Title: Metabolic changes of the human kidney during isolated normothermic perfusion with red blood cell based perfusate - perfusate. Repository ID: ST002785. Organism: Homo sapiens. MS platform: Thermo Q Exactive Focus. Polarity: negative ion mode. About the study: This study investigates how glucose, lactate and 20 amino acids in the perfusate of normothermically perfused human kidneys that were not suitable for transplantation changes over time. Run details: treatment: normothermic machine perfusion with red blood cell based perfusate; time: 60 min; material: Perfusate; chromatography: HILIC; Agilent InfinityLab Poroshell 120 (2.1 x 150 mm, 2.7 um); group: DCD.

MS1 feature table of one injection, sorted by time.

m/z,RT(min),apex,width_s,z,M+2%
142.975,9.62,3.4e4,46,-,-
187.097,9.64,2.9e5,11,-,-
135.030,9.64,5.2e4,9,-,-
534.166,9.66,4.3e4,9,-,-
135.030,9.70,6.8e4,3,-,-
196.059,9.73,8.0e4,14,-,-
140.971,9.73,3.1e4,41,-,-
171.077,9.75,3.3e4,13,-,-
157.976,9.75,4.8e4,74,-,-
105.019,9.76,2.7e5,9,1,-
232.979,9.77,8.1e4,75,-,-
119.947,9.77,3.7e4,49,-,-
346.992,9.77,2.2e5,15,1,-
135.030,9.78,1.2e5,5,-,-
213.013,9.80,6.2e4,30,-,-
101.981,9.80,5.3e4,30,-,-
135.030,9.81,1.3e5,2,-,-
96.986,9.81,4.8e4,41,-,-
119.001,9.81,4.2e4,8,-,-
332.047,9.82,3.4e4,41,-,-
105.019,9.83,2.9e5,7,-,-
141.061,9.85,3.5e4,25,-,-
220.971,9.86,7.5e4,89,-,-
116.035,9.86,7.0e4,80,-,-
428.103,9.88,1.5e5,87,-,-
287.081,9.88,7.9e4,6,-,-
144.975,9.88,3.5e4,28,-,-
181.009,9.88,7.8e4,71,-,-
450.085,9.88,5.5e4,42,-,-
173.957,9.88,4.1e4,56,-,-
135.030,9.90,2.2e5,6,-,-
143.991,9.91,4.8e4,34,-,-
154.947,9.92,5.4e4,41,-,-
224.096,9.94,7.1e4,114,-,-
158.989,9.94,3.7e4,51,-,-
223.020,9.95,1.5e5,34,-,-
145.098,9.98,1.3e5,149,-,-
135.030,9.99,2.8e5,5,-,-
102.056,9.99,9.4e4,16,-,-
147.049,9.99,1.2e5,74,-,-
149.045,9.99,8.5e4,42,-,-
189.997,9.99,6.0e4,19,-,-
119.069,9.99,4.5e4,20,-,-
187.072,10.00,1.3e5,44,-,-
201.025,10.00,7.9e4,46,-,-
120.012,10.00,4.5e4,29,-,-
235.973,10.01,2.3e5,61,-,-
287.081,10.01,9.8e4,12,-,-
140.973,10.01,3.6e4,20,-,-
119.000,10.01,4.6e4,17,-,-
217.003,10.04,1.0e5,51,-,-
173.056,10.10,1.4e5,11,1,-
155.046,10.10,7.8e4,10,-,-
217.030,10.11,1.7e5,23,-,-
225.061,10.12,5.2e4,23,-,-
243.055,10.12,5.4e4,20,-,-
222.134,10.12,4.2e4,14,-,-
140.986,10.14,5.0e4,42,-,-
241.082,10.14,4.3e4,23,-,-
119.070,10.15,4.4e4,12,-,-
240.080,10.16,1.8e5,18,-,-
124.025,10.17,3.2e4,23,-,-
326.109,10.18,4.7e4,27,-,-
122.032,10.19,3.2e4,2,-,-
278.981,10.19,5.4e4,15,-,-
171.066,10.22,1.9e5,34,-,-
119.000,10.22,4.8e4,13,-,-
122.032,10.22,3.3e4,2,-,-
122.032,10.26,3.4e4,2,-,-
287.081,10.30,1.1e5,13,-,-
128.035,10.31,3.0e5,2,-,-
160.061,10.32,7.9e4,98,-,-
154.965,10.34,1.8e5,13,-,-
122.033,10.34,4.5e4,5,-,-
158.046,10.35,1.5e5,36,-,-
119.001,10.35,4.5e4,7,-,-
392.042,10.35,3.6e4,59,-,-
128.035,10.36,3.0e5,29,-,-
157.050,10.38,1.6e5,100,-,-
201.113,10.38,5.1e4,25,-,-
130.051,10.38,1.4e5,15,-,-
157.970,10.38,5.0e4,17,-,-
122.033,10.39,4.0e4,3,-,-
119.070,10.41,4.0e4,4,-,-
151.040,10.41,3.6e4,211,-,-
172.061,10.41,3.5e4,67,-,-
170.043,10.42,2.6e5,13,1,-
158.046,10.42,1.7e5,4,1,-
298.114,10.42,1.2e5,17,-,-
308.060,10.42,5.3e4,54,-,-
143.915,10.42,4.2e4,39,-,-
116.921,10.42,3.7e4,14,-,-
187.965,10.42,9.8e4,14,-,-
370.060,10.42,8.2e4,59,-,-
144.030,10.42,6.4e4,43,-,-
244.055,10.42,5.1e4,19,-,-
364.019,10.42,4.1e4,10,-,-
375.126,10.43,1.3e5,13,-,-
184.028,10.43,1.0e5,13,-,-
186.077,10.43,9.9e4,59,-,-
122.033,10.43,4.9e4,3,-,-
199.097,10.43,4.6e4,18,-,-
72.993,10.43,3.4e4,34,-,-
160.081,10.44,4.4e4,19,-,-
132.923,10.45,6.8e4,14,-,-
259.091,10.45,7.7e4,11,-,-
304.078,10.45,7.1e4,122,-,-
177.077,10.45,3.3e4,52,-,-
259.118,10.45,3.2e4,17,-,-
158.046,10.46,1.4e5,23,-,-
123.989,10.46,7.4e4,132,-,-
123.027,10.46,5.3e4,83,-,-
184.994,10.46,4.6e4,70,-,-
153.992,10.46,4.5e4,256,-,-
194.038,10.46,3.3e4,17,-,-
119.070,10.47,4.2e4,4,-,-
214.039,10.48,4.9e4,15,-,-
130.022,10.48,4.3e4,27,-,-
200.054,10.49,8.0e4,15,-,-
217.976,10.50,3.0e4,13,-,-
130.062,10.51,1.3e5,2,-,-
304.052,10.51,1.2e5,15,-,-
292.016,10.51,6.4e4,15,-,-
111.000,10.51,5.3e4,188,-,-
405.136,10.51,4.6e4,14,-,-
286.042,10.51,3.2e4,12,-,-
173.093,10.52,4.5e4,28,-,-
191.056,10.52,7.9e4,37,-,-
151.026,10.54,2.1e5,127,-,-
119.001,10.54,4.1e4,3,-,-
173.072,10.55,5.1e4,150,-,-
301.061,10.55,4.7e4,8,-,-
308.098,10.55,3.6e4,35,-,-
192.911,10.55,4.2e4,44,-,-
167.983,10.56,7.6e4,93,-,-
271.102,10.56,4.4e4,7,-,-
215.040,10.58,7.5e4,10,-,-
212.066,10.58,5.0e4,5,-,-
152.044,10.58,5.2e4,10,-,-
417.148,10.61,6.1e4,11,-,-
261.134,10.64,4.9e4,19,-,-
96.986,10.64,4.1e4,23,-,-
272.063,10.65,5.7e4,50,-,-
143.035,10.65,7.2e4,25,-,-
187.108,10.68,2.7e5,12,-,-
100.985,10.68,3.9e4,34,-,-
185.082,10.68,3.4e4,35,-,-
368.081,10.69,1.7e5,112,-,-
615.174,10.69,4.3e4,44,-,-
152.986,10.69,4.8e4,16,-,-
230.039,10.71,3.3e4,6,-,-
142.996,10.71,6.2e4,73,-,-
189.013,10.71,5.2e4,7,-,-
98.972,10.72,8.5e4,31,-,-
173.045,10.72,7.5e4,21,-,-
144.030,10.72,4.3e4,8,-,-
196.902,10.72,3.7e4,24,-,-
216.023,10.72,3.7e4,8,-,-
195.906,10.72,1.2e5,45,-,-
278.000,10.72,4.7e4,5,-,-
122.033,10.72,4.4e4,3,-,-
142.979,10.73,6.1e4,35,-,-
215.092,10.73,5.8e4,21,-,-
208.934,10.73,3.9e4,27,-,-
290.037,10.74,6.1e4,7,-,-
188.101,10.74,4.9e4,11,-,-
119.071,10.74,3.4e4,3,-,-
555.154,10.74,7.8e4,45,-,-
203.092,10.74,3.9e4,13,-,-
235.953,10.75,1.7e5,23,-,-
203.056,10.75,1.2e5,12,-,-
404.104,10.75,1.1e5,7,-,-
231.087,10.75,4.8e4,28,-,-
159.030,10.76,5.5e4,14,-,-
284.919,10.76,5.2e4,16,-,-
237.949,10.76,5.1e4,11,-,-
219.087,10.76,4.5e4,8,-,-
201.077,10.76,4.1e4,11,-,-
248.989,10.76,3.8e4,18,-,-
217.071,10.76,3.8e4,19,-,-
135.030,10.76,2.7e5,12,-,-
249.986,10.77,4.3e4,10,-,-
122.033,10.77,4.1e4,4,-,-
74.025,10.78,2.9e5,12,-,-
280.103,10.78,7.1e4,5,-,-
292.115,10.78,5.9e4,4,-,-
263.113,10.78,5.2e4,13,-,-
202.945,10.78,5.2e4,27,-,-
389.038,10.78,4.0e4,5,-,-
281.027,10.78,4.0e4,5,-,-
139.016,10.78,2.0e5,19,-,-
175.024,10.78,1.5e5,8,-,-
202.072,10.78,9.1e4,10,-,-
205.071,10.78,7.9e4,52,-,-
218.067,10.78,6.5e4,8,-,-
187.025,10.78,5.0e4,23,-,-
190.018,10.78,4.4e4,9,-,-
249.098,10.78,4.0e4,8,-,-
189.040,10.79,8.3e4,14,-,-
240.000,10.79,6.0e4,5,-,-
